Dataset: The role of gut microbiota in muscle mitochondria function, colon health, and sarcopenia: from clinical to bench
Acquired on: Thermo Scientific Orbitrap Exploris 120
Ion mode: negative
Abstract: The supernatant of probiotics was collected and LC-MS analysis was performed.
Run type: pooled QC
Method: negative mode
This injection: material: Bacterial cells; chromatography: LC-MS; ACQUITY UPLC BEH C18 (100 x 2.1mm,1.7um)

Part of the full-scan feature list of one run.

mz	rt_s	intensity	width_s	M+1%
350.1	98	2.7e5	5	-
872.7	98	2.6e5	7	-
1050.7	98	2.2e5	6	-
984.0	98	2.0e5	6	-
500.3	98	1.8e5	6	-
877.8	98	1.3e5	6	-
516.7	98	1.2e5	5	-
552.0	98	1.1e5	5	-
552.7	98	1.1e5	5	-
842.0	98	1.0e5	7	-
313.1	99	2.3e6	3	18
213.1	99	1.8e6	3	-
235.0	99	1.6e6	5	-
307.1	99	1.6e6	3	-
260.1	99	1.3e6	7	-
293.1	99	1.2e6	3	-
223.1	99	1.1e6	5	-
182.0	99	1.1e6	3	-
264.0	99	9.9e5	3	-
451.3	99	8.9e5	6	-
315.1	99	8.6e5	3	-
340.2	99	8.5e5	3	-
272.2	99	8.4e5	3	-
183.0	99	7.3e5	3	-
301.2	99	7.2e5	3	-
248.1	99	7.1e5	7	-
276.1	99	7.0e5	7	-
360.2	99	5.9e5	3	-
212.1	99	5.6e5	7	-
312.2	99	5.2e5	3	-
300.2	99	4.9e5	3	-
300.0	99	4.6e5	3	-
363.2	99	4.5e5	3	-
200.1	99	4.4e5	3	-
333.1	99	4.0e5	3	-
218.1	99	3.9e5	3	-
398.2	99	3.7e5	3	-
239.1	99	3.6e5	3	-
225.1	99	3.4e5	5	-
253.1	99	3.2e5	3	-
219.0	99	3.2e5	9	-
126.0	99	2.9e5	5	-
331.2	99	2.9e5	3	-
255.1	99	2.6e5	10	-
209.0	99	2.5e5	3	-
410.2	99	2.4e5	3	-
348.1	99	2.1e5	3	-
373.2	99	1.9e5	3	-
211.1	99	1.5e5	4	-
357.1	99	1.5e5	6	-
394.2	99	1.0e5	7	-
290.1	99	1.9e6	3	-
201.1	99	1.8e6	4	-
335.1	99	1.0e6	3	-
99.0	99	8.3e5	8	-
275.1	99	7.5e5	4	-
294.1	99	5.6e5	4	-
345.1	99	4.2e5	4	-
195.0	99	3.6e5	4	-
245.1	99	2.7e5	5	-
469.2	99	2.3e5	5	-
117.0	100	2.0e6	3	-
157.0	100	1.4e6	5	-
348.0	100	9.4e5	3	-
169.1	100	9.1e5	3	-
180.0	100	5.6e5	5	-
491.3	100	3.9e5	5	-
493.3	100	1.6e5	3	-
384.2	100	1.5e5	5	-
151.1	100	1.5e5	6	-
324.1	100	1.6e6	5	-
137.0	100	1.6e6	3	-
138.0	100	1.4e6	3	-
281.1	100	1.1e6	4	-
214.1	100	9.8e5	5	-
110.0	100	7.9e5	4	-
455.3	100	4.8e5	5	-
511.3	100	3.9e5	3	-
437.3	100	3.2e5	5	-
537.2	100	2.0e5	11	-
466.0	100	1.5e5	3	-
361.2	100	1.4e5	5	-
153.0	101	6.8e5	6	-
440.2	101	4.7e5	4	-
198.0	102	2.1e6	3	-
362.2	102	4.7e5	5	-
288.1	102	1.5e6	3	-
230.1	102	1.1e6	6	-
380.2	102	1.0e6	9	20
367.2	102	7.9e5	4	-
272.1	102	7.7e5	7	-
232.1	102	7.5e5	17	-
256.1	102	7.0e5	5	-
191.0	102	6.9e5	8	-
386.2	102	5.2e5	7	-
400.2	102	4.2e5	6	-
393.1	102	4.0e5	6	-
124.0	102	3.0e5	4	-
122.1	102	2.7e5	4	-
562.3	102	2.4e5	4	-
